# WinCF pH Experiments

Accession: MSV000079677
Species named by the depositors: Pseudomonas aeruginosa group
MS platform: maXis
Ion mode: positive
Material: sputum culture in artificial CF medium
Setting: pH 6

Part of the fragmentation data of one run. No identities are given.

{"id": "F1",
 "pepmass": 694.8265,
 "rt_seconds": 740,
 "mz": [124.118, 145.106, 171.134, 185.135, 188.137, 231.207, 482.675, 483.679, 494.698, 503.556, 509.718, 522.767, 538.741, 538.769, 539.755, 554.669, 650.735, 690.982, 691.809, 691.991, 692.786, 694.823],
 "h": [11, 12, 12, 13, 12, 12, 11, 15, 11, 12, 13, 20, 13, 22, 12, 10, 16, 20, 12, 32, 14, 100]}

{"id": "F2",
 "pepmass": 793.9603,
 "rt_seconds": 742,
 "mz": [184.097, 185.102, 195.029, 197.104, 198.108, 226.984, 269.280, 291.278, 301.221, 353.227, 385.121, 413.816, 495.653, 508.621, 509.619, 522.671, 523.671, 524.664, 527.368, 591.582, 683.798, 790.634],
 "h": [15, 10, 8, 8, 8, 8, 10, 13, 8, 8, 9, 8, 13, 100, 38, 36, 13, 9, 9, 10, 8, 8]}

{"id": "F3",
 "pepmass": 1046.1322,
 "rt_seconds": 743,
 "mz": [454.494, 480.545, 482.536, 483.541, 494.564, 508.548, 509.551, 510.562, 511.567, 512.575, 512.607, 522.605, 534.565, 536.578, 536.700, 537.584, 538.538, 538.595, 538.741, 539.595, 540.608, 580.652],
 "h": [5, 3, 5, 3, 6, 57, 25, 32, 11, 5, 3, 5, 3, 58, 3, 17, 6, 100, 3, 30, 9, 3]}

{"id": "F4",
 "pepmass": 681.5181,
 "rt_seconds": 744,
 "mz": [143.102, 147.138, 173.069, 176.134, 178.124, 190.195, 258.316, 264.306, 292.301, 325.124, 327.291, 381.194, 382.206, 383.194, 384.198, 401.339, 435.279, 440.272, 531.321, 617.595, 679.587, 681.518],
 "h": [8, 8, 8, 8, 8, 8, 8, 13, 11, 14, 9, 46, 19, 10, 10, 8, 8, 8, 8, 9, 9, 100]}

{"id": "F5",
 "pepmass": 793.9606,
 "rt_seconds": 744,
 "mz": [135.021, 139.171, 154.143, 165.114, 199.122, 282.117, 367.183, 379.342, 508.477, 508.619, 509.623, 510.694, 522.671, 523.677, 524.652, 536.678, 578.859, 608.055, 709.483, 710.493, 712.479, 791.816],
 "h": [7, 8, 7, 7, 7, 7, 7, 7, 9, 100, 44, 7, 20, 14, 11, 12, 9, 7, 12, 15, 7, 7]}

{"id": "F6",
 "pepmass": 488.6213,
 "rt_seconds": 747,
 "mz": [102.098, 112.118, 118.120, 151.153, 221.183, 222.243, 247.270, 279.199, 289.260, 291.245, 295.136, 295.246, 315.286, 358.381, 365.329, 377.420, 442.425, 447.495, 467.665, 471.404, 483.275, 486.717],
 "h": [100, 68, 85, 74, 90, 71, 69, 90, 90, 79, 62, 60, 49, 51, 56, 63, 56, 57, 74, 66, 99, 54]}

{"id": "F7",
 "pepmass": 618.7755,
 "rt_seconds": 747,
 "mz": [109.109, 110.091, 125.126, 133.130, 135.156, 144.949, 153.110, 164.156, 188.943, 205.188, 207.195, 282.352, 366.451, 464.652, 466.651, 508.691, 510.726, 522.756, 561.618, 615.774, 616.753, 618.774],
 "h": [14, 26, 15, 15, 15, 18, 18, 14, 15, 13, 14, 14, 15, 13, 17, 27, 17, 14, 14, 25, 44, 100]}

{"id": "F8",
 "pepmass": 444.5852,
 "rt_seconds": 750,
 "mz": [66.054, 95.113, 124.121, 135.045, 163.195, 166.147, 180.169, 193.225, 205.141, 209.034, 261.221, 275.224, 276.254, 276.287, 342.863, 344.677, 355.149, 358.003, 396.905, 401.437, 433.518, 442.502],
 "h": [74, 95, 59, 57, 56, 79, 66, 100, 49, 55, 63, 60, 54, 66, 55, 48, 52, 51, 56, 59, 55, 68]}

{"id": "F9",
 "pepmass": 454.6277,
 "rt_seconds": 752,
 "mz": [101.102, 109.134, 178.892, 195.169, 200.159, 210.222, 235.087, 253.106, 258.227, 271.237, 282.226, 284.066, 386.109, 407.404, 436.701, 444.870, 452.065, 452.475],
 "h": [88, 69, 74, 95, 82, 93, 69, 70, 72, 65, 69, 72, 82, 77, 100, 78, 86, 66]}

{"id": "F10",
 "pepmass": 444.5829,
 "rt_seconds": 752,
 "mz": [106.083, 118.100, 121.100, 135.042, 163.159, 166.146, 205.160, 226.184, 231.120, 261.156, 296.168, 317.332, 335.116, 335.287, 343.311, 344.255, 356.239, 372.365, 393.950, 398.223, 427.502, 442.290],
 "h": [48, 72, 85, 45, 66, 80, 55, 62, 80, 50, 56, 54, 61, 44, 45, 51, 65, 72, 100, 45, 40, 41]}

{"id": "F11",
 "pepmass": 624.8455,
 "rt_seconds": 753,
 "mz": [123.150, 137.167, 141.104, 249.262, 262.146, 293.254, 331.371, 342.354, 349.378, 492.684, 494.699, 508.690, 508.768, 509.685, 511.716, 520.734, 521.732, 522.744, 536.734, 604.767, 622.754, 624.837],
 "h": [50, 80, 60, 47, 64, 46, 56, 48, 54, 84, 53, 58, 53, 47, 51, 100, 81, 72, 59, 46, 55, 57]}

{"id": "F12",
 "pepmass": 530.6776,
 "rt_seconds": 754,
 "mz": [99.119, 111.119, 124.136, 149.148, 167.137, 189.164, 207.183, 208.163, 243.290, 266.931, 280.342, 282.724, 287.241, 302.199, 477.522, 491.671, 494.257, 512.658, 515.502, 527.694, 528.695, 530.681],
 "h": [19, 16, 16, 13, 17, 19, 19, 15, 15, 18, 14, 15, 13, 15, 15, 19, 23, 21, 15, 18, 88, 100]}

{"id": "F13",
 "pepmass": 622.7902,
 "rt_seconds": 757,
 "mz": [114.124, 129.133, 135.150, 269.888, 286.009, 339.384, 369.416, 492.690, 494.714, 508.683, 511.708, 520.596, 520.720, 521.727, 523.751, 586.059, 606.827, 619.689, 619.781, 620.670, 620.782, 620.868],
 "h": [46, 42, 39, 50, 39, 55, 44, 50, 51, 95, 50, 43, 65, 52, 56, 44, 58, 52, 100, 46, 99, 41]}

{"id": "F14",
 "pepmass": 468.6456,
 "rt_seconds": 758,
 "mz": [124.120, 126.168, 173.954, 180.197, 181.971, 209.136, 241.037, 246.872, 308.871, 310.967, 329.104, 392.036, 424.390, 426.822, 429.080, 434.322, 451.374, 457.124, 466.210, 466.665],
 "h": [3, 5, 4, 3, 4, 3, 3, 3, 3, 4, 3, 4, 3, 3, 5, 3, 3, 3, 4, 100]}

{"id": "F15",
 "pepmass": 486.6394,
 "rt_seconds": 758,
 "mz": [110.090, 189.944, 193.149, 200.963, 225.266, 254.835, 291.314, 317.327, 384.437, 429.422, 439.429, 443.439, 444.034, 449.551, 460.075, 465.653, 466.654, 482.717, 483.587, 483.671, 484.670],
 "h": [12, 10, 9, 10, 14, 12, 10, 8, 9, 9, 10, 9, 12, 9, 10, 19, 21, 10, 9, 88, 100]}

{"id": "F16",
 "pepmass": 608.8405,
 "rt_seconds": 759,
 "mz": [116.107, 311.378, 482.663, 483.700, 497.689, 506.724, 510.698, 520.727, 520.801, 521.736, 522.750, 534.718, 538.742, 552.723, 552.760, 555.776, 577.680, 590.776, 605.610, 605.764, 606.861, 608.837],
 "h": [36, 31, 36, 33, 28, 30, 36, 100, 30, 77, 28, 30, 35, 28, 51, 29, 33, 53, 39, 37, 41, 82]}

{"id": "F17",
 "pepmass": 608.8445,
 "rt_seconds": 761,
 "mz": [121.137, 192.844, 277.282, 313.365, 482.666, 492.691, 509.716, 510.717, 520.677, 520.733, 521.738, 523.748, 539.743, 562.717, 564.776, 588.717, 589.833, 590.789, 605.758, 606.742, 606.864, 608.851],
 "h": [24, 30, 24, 39, 34, 53, 28, 67, 25, 100, 29, 24, 29, 32, 27, 30, 25, 44, 46, 33, 77, 54]}

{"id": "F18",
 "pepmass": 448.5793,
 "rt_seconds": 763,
 "mz": [125.117, 139.137, 147.109, 176.119, 177.171, 186.125, 188.132, 199.052, 222.163, 224.263, 227.211, 245.127, 323.318, 329.294, 355.182, 389.304, 405.441, 445.479, 446.406, 446.444],
 "h": [84, 82, 71, 100, 61, 65, 60, 63, 58, 84, 74, 73, 52, 68, 60, 65, 94, 61, 71, 56]}

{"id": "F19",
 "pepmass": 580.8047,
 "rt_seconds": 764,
 "mz": [109.130, 128.101, 224.993, 410.344, 490.170, 492.692, 493.699, 494.702, 518.700, 520.729, 521.736, 522.745, 536.728, 537.729, 538.740, 548.545, 561.749, 562.752, 563.771, 578.730, 578.831, 580.804],
 "h": [15, 17, 14, 14, 16, 57, 23, 26, 19, 46, 30, 18, 100, 73, 28, 16, 15, 22, 15, 23, 30, 34]}

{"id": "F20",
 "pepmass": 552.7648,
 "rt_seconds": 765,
 "mz": [250.986, 311.152, 464.653, 465.653, 492.688, 493.690, 494.705, 496.673, 506.730, 508.695, 509.704, 510.712, 511.711, 532.700, 534.712, 535.707, 536.739, 548.536, 550.712, 550.784, 550.844, 552.765],
 "h": [12, 14, 46, 20, 39, 23, 25, 17, 13, 15, 13, 22, 13, 15, 18, 15, 16, 12, 20, 100, 18, 50]}

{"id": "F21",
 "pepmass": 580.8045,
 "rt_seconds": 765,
 "mz": [97.132, 109.131, 139.114, 159.159, 163.040, 264.137, 311.379, 492.691, 493.703, 502.542, 510.707, 520.730, 521.740, 522.755, 536.732, 537.738, 537.828, 538.748, 539.749, 562.756, 563.754, 578.784],
 "h": [31, 31, 37, 31, 30, 30, 36, 96, 46, 34, 29, 83, 50, 49, 100, 72, 37, 46, 28, 61, 69, 46]}

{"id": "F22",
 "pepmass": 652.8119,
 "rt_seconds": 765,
 "mz": [60.006, 124.145, 247.311, 261.089, 262.317, 276.237, 280.337, 288.237, 358.262, 369.292, 382.462, 492.695, 520.737, 536.735, 536.810, 537.724, 605.796, 616.771, 632.818, 649.764, 650.860, 650.904],
 "h": [41, 40, 45, 34, 43, 34, 35, 36, 38, 43, 38, 45, 68, 100, 35, 52, 37, 44, 36, 36, 44, 34]}

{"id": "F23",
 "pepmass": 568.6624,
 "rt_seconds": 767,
 "mz": [58.939, 102.140, 111.129, 258.316, 264.309, 269.334, 282.319, 283.307, 284.336, 285.342, 296.369, 311.341, 326.375, 370.459, 503.509, 520.654, 521.664, 550.635, 550.697, 565.712, 566.709, 568.664],
 "h": [12, 12, 11, 14, 11, 11, 19, 10, 35, 20, 12, 13, 10, 11, 11, 49, 14, 14, 10, 13, 27, 100]}

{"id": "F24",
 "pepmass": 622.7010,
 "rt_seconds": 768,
 "mz": [121.117, 139.107, 145.100, 211.248, 252.302, 256.306, 264.256, 264.306, 265.309, 282.317, 282.350, 283.318, 283.352, 284.341, 323.372, 340.400, 520.652, 604.686, 605.677, 619.687, 620.671, 620.782],
 "h": [7, 5, 5, 4, 11, 5, 4, 100, 14, 19, 11, 9, 9, 7, 5, 5, 10, 8, 4, 9, 5, 5]}

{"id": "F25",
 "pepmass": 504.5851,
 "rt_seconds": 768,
 "mz": [124.107, 136.078, 141.162, 164.979, 176.091, 177.190, 189.088, 206.785, 207.139, 257.300, 274.185, 284.330, 406.403, 433.661, 438.751, 459.401, 459.439, 474.318, 487.207, 488.582, 490.601, 504.585],
 "h": [7, 6, 6, 8, 7, 9, 6, 6, 6, 7, 7, 7, 6, 6, 6, 6, 6, 7, 7, 6, 7, 100]}

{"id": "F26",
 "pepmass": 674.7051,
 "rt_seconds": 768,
 "mz": [123.110, 124.114, 137.124, 138.111, 142.113, 143.100, 166.122, 195.141, 205.130, 264.305, 265.306, 282.321, 283.312, 292.338, 375.406, 482.584, 501.528, 510.665, 522.666, 671.717, 672.718, 674.701],
 "h": [18, 15, 14, 16, 19, 16, 29, 14, 13, 14, 21, 16, 17, 30, 13, 15, 13, 14, 14, 20, 25, 100]}

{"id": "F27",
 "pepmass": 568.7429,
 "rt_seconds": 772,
 "mz": [109.109, 117.095, 124.123, 124.154, 285.274, 300.369, 311.384, 434.237, 463.405, 464.654, 478.692, 479.254, 510.701, 511.712, 520.729, 521.735, 525.432, 550.718, 565.790, 566.788, 566.846, 568.743],
 "h": [10, 9, 19, 11, 10, 10, 36, 10, 10, 24, 11, 10, 30, 13, 23, 14, 12, 23, 11, 33, 11, 100]}

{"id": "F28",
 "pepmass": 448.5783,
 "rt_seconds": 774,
 "mz": [105.097, 123.148, 124.127, 136.128, 148.128, 149.066, 166.149, 167.193, 214.193, 275.286, 280.296, 287.279, 290.865, 293.196, 310.240, 321.372, 331.259, 337.373, 347.372, 392.318, 432.453, 432.482],
 "h": [67, 74, 82, 86, 68, 68, 75, 50, 68, 80, 51, 51, 100, 53, 66, 82, 68, 64, 51, 55, 64, 53]}

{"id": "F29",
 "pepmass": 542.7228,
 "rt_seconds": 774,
 "mz": [109.132, 112.870, 124.116, 125.135, 208.166, 208.936, 282.320, 282.353, 410.786, 472.302, 477.701, 484.673, 487.980, 493.688, 504.758, 521.733, 522.735, 539.645, 539.750, 539.819, 540.754, 542.719],
 "h": [3, 3, 2, 4, 3, 2, 2, 2, 3, 2, 3, 2, 2, 3, 3, 5, 5, 2, 100, 4, 26, 7]}

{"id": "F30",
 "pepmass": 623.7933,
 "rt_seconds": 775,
 "mz": [101.048, 111.151, 128.980, 135.155, 225.075, 251.315, 265.112, 282.162, 282.272, 351.309, 369.407, 492.690, 493.705, 506.742, 508.690, 510.711, 520.730, 521.736, 530.725, 538.761, 604.765, 622.204],
 "h": [31, 39, 29, 38, 27, 26, 25, 25, 25, 25, 47, 28, 30, 31, 26, 27, 100, 27, 25, 27, 29, 35]}
